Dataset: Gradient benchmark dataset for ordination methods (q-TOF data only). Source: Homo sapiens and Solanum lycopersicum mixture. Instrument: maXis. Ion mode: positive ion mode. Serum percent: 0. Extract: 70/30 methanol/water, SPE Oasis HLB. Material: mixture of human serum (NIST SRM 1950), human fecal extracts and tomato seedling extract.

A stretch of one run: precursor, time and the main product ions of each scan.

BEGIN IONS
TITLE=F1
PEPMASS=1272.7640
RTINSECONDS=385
114.0942 2
115.0397 2
127.0386 4
145.0483 3
163.0600 3
223.0649 3
239.2335 6
240.2440 2
255.2106 9
273.2203 4
317.2102 2
337.2742 4
383.2819 3
384.2768 2
398.2955 2
398.3374 9
399.3487 2
401.2886 17
402.2963 3
416.3547 24
417.3571 6
507.2486 2
539.1563 2
816.6285 4
817.6453 2
1270.7214 2
1272.7799 100
END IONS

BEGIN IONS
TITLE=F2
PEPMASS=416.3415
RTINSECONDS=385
105.0682 24
109.1000 32
114.0928 20
121.0978 17
124.1122 30
143.0167 17
147.1151 32
159.1146 28
161.1303 100
187.0087 18
255.2135 91
273.2245 54
274.2274 31
398.2653 19
398.3414 49
END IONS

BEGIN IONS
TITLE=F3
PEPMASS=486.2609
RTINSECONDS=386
81.0708 5
95.0847 6
101.0211 6
123.1179 9
128.0038 5
148.9955 100
149.9997 8
151.1510 7
173.1356 6
175.1500 5
264.2347 5
287.1095 5
337.2716 81
338.2794 29
339.2905 8
377.2610 5
END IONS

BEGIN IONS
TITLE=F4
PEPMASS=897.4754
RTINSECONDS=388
311.2574 73
314.2725 52
335.2641 54
337.2708 100
437.1928 56
485.2590 56
END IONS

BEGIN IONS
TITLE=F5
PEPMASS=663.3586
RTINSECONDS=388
119.0818 15
121.1004 15
127.0380 12
135.0818 9
137.0904 11
145.0922 9
149.0976 9
171.1149 9
195.0947 13
211.1457 10
237.0380 11
243.0884 13
307.2254 26
311.1463 11
335.2168 10
413.1806 62
414.1780 15
420.2099 9
469.2776 11
491.2600 100
492.2600 24
543.0992 11
622.0237 34
661.3921 10
END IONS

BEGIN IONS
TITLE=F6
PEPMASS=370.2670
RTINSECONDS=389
91.0526 12
93.0673 7
103.0564 4
117.0696 4
120.9785 4
121.0632 100
137.1219 5
138.0877 4
149.1306 8
167.9355 4
174.9712 7
177.1207 4
186.9562 5
229.9197 5
243.9417 4
247.9291 9
271.9371 5
309.9490 4
312.9874 4
340.2278 4
END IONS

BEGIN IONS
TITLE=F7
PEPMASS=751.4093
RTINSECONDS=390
125.0985 11
209.1154 10
229.1875 11
255.1175 37
279.0989 11
311.2535 14
314.0081 11
361.2326 12
473.1989 100
474.1967 23
501.2288 12
519.2899 63
520.3058 17
748.4390 16
749.4236 24
END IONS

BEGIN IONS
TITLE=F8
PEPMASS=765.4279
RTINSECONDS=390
105.0700 3
113.0973 4
155.1173 3
163.0571 3
268.0723 3
297.1670 5
311.2593 4
313.2712 4
491.2516 13
492.2763 6
505.4028 5
515.2374 10
516.2379 3
519.2955 5
663.3762 11
763.4223 16
765.4386 100
END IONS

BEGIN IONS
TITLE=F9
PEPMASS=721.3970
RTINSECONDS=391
119.0829 38
121.0988 27
184.0702 20
219.1682 23
251.1264 34
264.2640 20
283.1552 36
309.2472 38
335.2557 28
365.1614 24
371.0942 22
469.2001 47
470.2122 21
492.2863 21
493.2837 100
494.2868 24
495.2795 21
719.3840 54
END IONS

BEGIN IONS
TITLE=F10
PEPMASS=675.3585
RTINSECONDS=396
93.0702 30
95.0508 19
107.0863 17
127.0363 27
145.1030 47
159.1148 17
169.0956 23
171.1149 23
181.1139 33
189.1094 33
189.1673 25
191.1052 20
197.1489 28
209.1227 37
211.1389 18
215.1502 19
227.1283 68
233.1878 23
241.1419 21
271.2036 20
279.0900 24
283.1521 24
301.1007 31
307.2267 50
325.1314 19
337.1944 17
341.1629 23
425.1839 42
433.2499 19
491.2598 100
515.3387 69
533.2224 30
565.2380 25
593.2415 22
659.3736 21
END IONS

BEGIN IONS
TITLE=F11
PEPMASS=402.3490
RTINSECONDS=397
95.0844 4
109.1030 4
115.9618 12
116.9726 4
117.9567 9
132.9474 3
133.9665 8
135.9726 4
149.9892 4
150.9526 3
151.9811 5
205.0844 3
227.9273 4
247.9261 5
271.9305 5
283.2630 100
284.2636 20
321.2066 3
331.9534 4
333.9620 5
339.2169 3
373.9623 9
393.9712 6
397.9646 4
END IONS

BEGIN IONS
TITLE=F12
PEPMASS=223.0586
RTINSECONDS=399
116.8972 20
135.0412 22
151.0225 33
167.9908 22
190.0210 21
191.0005 59
207.0311 54
208.0327 31
209.0107 100
210.0149 34
214.9795 24
END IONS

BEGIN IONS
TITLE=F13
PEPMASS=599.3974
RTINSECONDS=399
119.0818 4
133.0999 9
135.0788 5
137.0928 4
145.0981 8
147.0797 14
151.0723 9
157.1011 6
159.1164 6
163.1091 7
165.0904 59
166.0937 6
171.1132 7
181.1201 4
183.1170 8
185.1313 9
189.1261 5
191.1039 4
191.1416 4
197.1285 4
203.1435 26
204.1456 4
207.1388 4
211.1474 7
221.1527 100
222.1565 13
247.1696 21
287.1974 12
299.1983 5
313.2153 6
327.2346 7
365.2483 5
391.2658 8
419.2922 8
427.2813 11
507.3502 4
END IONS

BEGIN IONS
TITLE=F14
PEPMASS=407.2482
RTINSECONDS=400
112.9993 72
115.9461 5
129.0691 4
149.0461 10
167.0543 20
169.0251 77
170.0349 6
207.0349 7
208.0343 5
223.0649 30
224.0682 13
225.0420 100
226.0419 30
226.9950 4
227.0177 7
228.0434 5
281.0487 10
287.1308 6
299.0624 23
300.0738 7
321.2187 4
337.1890 5
337.2159 5
339.2225 9
END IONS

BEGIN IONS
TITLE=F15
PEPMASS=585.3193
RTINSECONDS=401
79.0534 3
95.0845 13
99.1178 3
109.1010 13
110.0373 6
111.1173 3
123.1157 10
157.0964 3
167.1416 3
190.9942 6
233.1458 3
249.2559 9
267.2687 45
268.2702 5
285.2784 15
341.3051 100
342.3069 24
475.9879 3
558.0179 13
END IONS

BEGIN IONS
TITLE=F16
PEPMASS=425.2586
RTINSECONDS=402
109.0987 3
112.9983 100
139.0164 3
169.0262 79
187.0392 5
239.2386 5
257.2447 5
313.2722 86
314.2788 18
331.2607 3
END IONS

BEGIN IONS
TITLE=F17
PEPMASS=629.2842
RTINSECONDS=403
127.0376 3
161.0963 3
164.1212 3
172.1245 4
215.1433 3
221.1541 4
265.1843 3
268.9588 3
270.9528 3
270.9835 4
295.1466 3
309.1812 3
336.9064 3
611.3491 3
627.2920 5
629.2919 100
END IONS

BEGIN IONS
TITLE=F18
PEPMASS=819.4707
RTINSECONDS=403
177.1298 5
251.1835 5
291.1895 9
293.2016 5
335.2516 7
339.2202 6
366.2515 6
519.2911 10
541.2243 7
541.2607 14
542.2565 5
624.2692 5
641.4572 6
816.4666 5
817.4714 11
819.4827 100
END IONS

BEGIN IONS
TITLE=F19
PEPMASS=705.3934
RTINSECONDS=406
135.1255 44
173.0988 48
184.0753 100
207.1121 40
265.1298 42
334.8909 41
385.2822 40
429.1737 47
644.0205 62
703.4166 47
END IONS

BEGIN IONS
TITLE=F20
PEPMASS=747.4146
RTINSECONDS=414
81.0571 11
101.0250 12
145.0427 15
175.1132 11
184.0748 27
193.1186 14
213.1653 11
241.9892 12
285.1655 13
335.2567 56
411.1837 14
447.2391 11
469.1533 14
469.2007 71
470.2124 19
497.3303 11
514.0010 11
519.2960 100
520.2980 46
527.0052 11
581.4123 13
582.4256 17
745.4083 28
END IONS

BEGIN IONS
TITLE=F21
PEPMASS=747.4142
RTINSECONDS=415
91.0386 4
121.0989 3
133.1022 3
135.1112 3
145.0997 4
147.1197 4
157.0913 4
159.1188 4
161.1301 3
201.0709 3
203.0510 4
211.1440 4
212.1393 3
251.1300 6
261.2216 5
283.0203 5
285.1018 11
286.1005 5
287.0903 4
335.2526 18
336.2646 5
469.2042 55
470.2044 12
489.3576 4
497.2976 4
519.2924 100
520.2433 3
520.2999 24
521.3016 4
585.3622 4
745.4030 6
END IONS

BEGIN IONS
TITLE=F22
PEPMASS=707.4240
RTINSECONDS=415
95.0817 7
97.0262 6
107.0865 7
109.0997 6
111.0795 6
119.0844 9
121.0975 7
133.1022 6
135.1155 10
145.0999 7
147.1149 8
159.1167 7
161.1322 7
173.1299 8
175.1119 9
193.1210 78
194.1209 8
211.1323 100
212.1392 9
227.1310 10
243.2102 8
261.2223 21
267.1545 16
268.1640 9
285.1703 24
335.2586 99
336.2602 20
337.1623 6
337.2673 6
369.2456 5
429.2101 25
527.3755 10
528.3895 6
545.3829 53
546.3798 16
689.4259 12
END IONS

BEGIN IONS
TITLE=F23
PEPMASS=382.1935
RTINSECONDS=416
95.0480 3
131.0022 3
142.0776 8
146.0962 3
149.0123 4
159.0875 3
165.0850 4
185.0164 4
185.1353 4
203.0582 6
229.0749 4
243.0522 4
249.0828 10
250.0721 4
251.1048 3
255.0966 3
257.1627 3
267.0879 46
268.0877 5
270.9271 3
285.1001 100
286.1036 12
290.1083 4
295.1773 4
303.1046 4
308.1189 4
317.1848 11
318.1912 4
335.1879 4
337.2157 4
339.2213 7
END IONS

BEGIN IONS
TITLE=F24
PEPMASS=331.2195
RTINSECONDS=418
91.0520 20
103.0539 4
104.0611 8
117.0681 15
119.0840 100
120.0883 18
203.1043 7
212.2398 15
END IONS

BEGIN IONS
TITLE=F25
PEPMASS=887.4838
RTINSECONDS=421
127.0406 2
211.1269 2
285.1040 2
286.1059 1
297.1278 2
427.2626 1
537.1404 1
631.2646 7
632.2606 2
659.3511 6
660.3690 2
725.4556 2
747.4209 2
887.4966 100
END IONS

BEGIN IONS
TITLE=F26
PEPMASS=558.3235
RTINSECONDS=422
85.0283 6
91.0509 5
119.0842 7
121.1008 7
127.0359 7
133.1061 5
161.1406 5
167.0153 5
173.1277 7
180.1061 5
211.1316 8
249.0834 17
267.0919 36
268.0966 5
273.2214 5
285.0627 7
285.1041 100
286.1063 15
308.1099 6
317.1770 16
329.1566 5
333.1611 7
334.1472 5
335.1913 9
335.2584 11
543.3605 5
END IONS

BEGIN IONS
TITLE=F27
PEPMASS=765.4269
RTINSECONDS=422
133.0630 4
267.0736 4
269.1382 4
285.1119 4
301.2008 4
360.1083 4
485.1995 7
487.2141 14
488.2193 5
519.2841 12
763.4173 23
765.4376 100
END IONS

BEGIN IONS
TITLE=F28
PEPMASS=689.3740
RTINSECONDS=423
92.0591 11
107.0849 11
145.0996 14
146.0559 11
165.1279 13
167.0346 11
181.1241 14
195.1004 12
203.1029 14
211.1337 17
211.1543 13
219.1225 15
221.1196 28
232.9194 11
245.1602 11
255.0281 11
259.2021 17
273.0609 16
285.1730 12
307.2229 20
309.1219 13
313.2732 14
333.1562 13
335.2275 20
335.2588 14
383.1486 11
400.3317 11
439.1999 21
457.9819 12
491.2622 100
492.2660 26
540.0070 19
551.1453 11
622.0326 29
END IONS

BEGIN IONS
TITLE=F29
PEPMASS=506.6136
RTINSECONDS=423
131.0838 18
135.1136 23
158.1113 19
203.9911 17
255.0042 17
255.1568 18
269.0697 26
307.1575 24
307.2229 33
317.1803 100
335.1903 30
336.1934 17
446.1696 17
457.9740 17
END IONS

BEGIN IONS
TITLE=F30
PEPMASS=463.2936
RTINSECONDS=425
98.9829 77
119.0839 41
123.1165 37
155.0106 46
183.0377 63
237.1051 51
305.1513 36
313.2756 40
337.2766 100
359.1515 38
END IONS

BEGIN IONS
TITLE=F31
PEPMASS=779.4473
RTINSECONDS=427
243.2137 4
283.1519 6
307.2274 4
486.1621 4
501.2299 7
519.2957 10
520.2964 4
622.0967 4
663.3635 13
664.3912 4
777.4875 4
779.4507 100
END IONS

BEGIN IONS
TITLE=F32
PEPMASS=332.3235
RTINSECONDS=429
91.0518 28
92.0548 7
104.0590 6
119.0859 33
200.8570 5
212.2393 9
240.2685 100
241.2756 20
285.8632 6
END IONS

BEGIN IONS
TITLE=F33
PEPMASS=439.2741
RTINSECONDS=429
98.9825 37
109.0799 4
125.0639 4
127.0141 27
139.1410 4
155.0106 70
183.0405 92
184.0401 3
201.0517 8
239.2423 5
257.2520 7
313.2747 100
314.2809 23
315.2797 5
317.1966 4
331.2134 4
339.2207 4
357.2366 5
437.1942 5
439.2729 4
END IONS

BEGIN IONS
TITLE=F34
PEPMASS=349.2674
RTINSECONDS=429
123.0784 6
135.0776 5
179.1426 100
180.1459 14
193.1548 5
349.2687 12
END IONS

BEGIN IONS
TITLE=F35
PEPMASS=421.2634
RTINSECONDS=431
98.9814 64
155.0099 100
156.0119 4
183.0406 52
184.0485 4
END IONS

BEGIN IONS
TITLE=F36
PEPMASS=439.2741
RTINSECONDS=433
97.0993 4
98.9826 61
127.0139 32
155.0096 83
156.0104 4
183.0409 70
201.0500 9
239.2358 4
257.2475 9
313.2727 100
314.2798 20
317.1775 3
318.1794 3
END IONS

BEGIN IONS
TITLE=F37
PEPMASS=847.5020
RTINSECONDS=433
103.0427 26
105.0324 36
218.9874 27
254.9685 36
267.1604 38
283.0298 30
301.1456 27
313.2741 78
316.2318 28
333.1486 98
336.2548 40
373.1456 27
409.1921 27
411.1878 31
461.2730 28
481.2258 23
483.2360 54
493.1845 28
505.3889 29
511.2108 25
519.2944 100
520.2714 36
569.2842 54
589.4970 24
668.4854 28
844.4827 62
845.4396 29
845.5084 59
END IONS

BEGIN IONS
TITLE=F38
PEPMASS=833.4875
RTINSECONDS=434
123.0807 16
291.1893 20
293.0506 12
313.2732 25
365.2337 34
366.2292 20
461.2605 15
477.2187 11
491.2577 100
492.2585 20
501.3068 16
583.2994 25
584.3023 20
735.4250 13
831.4792 27
END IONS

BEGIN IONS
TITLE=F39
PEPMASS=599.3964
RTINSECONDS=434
109.0990 14
119.0834 11
121.0994 8
133.1019 7
145.1005 11
147.0758 9
151.0723 13
157.0976 11
161.0994 12
163.1123 13
165.0892 59
171.1153 8
173.1337 9
177.0916 9
181.1216 13
183.1141 13
185.1325 26
187.1142 7
203.1443 29
207.1266 9
211.1520 8
221.1510 100
222.1593 10
223.1512 8
231.1403 8
243.1337 10
247.1677 27
286.1831 8
287.1966 14
307.2288 11
313.2131 13
327.2378 10
365.2505 10
419.2954 8
420.2983 7
427.2868 10
END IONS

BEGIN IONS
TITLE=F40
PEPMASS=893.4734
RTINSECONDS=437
121.0761 5
159.1210 5
307.2382 4
313.2651 5
353.2643 6
477.2182 4
615.2563 8
681.3455 9
731.4409 5
893.4824 100
END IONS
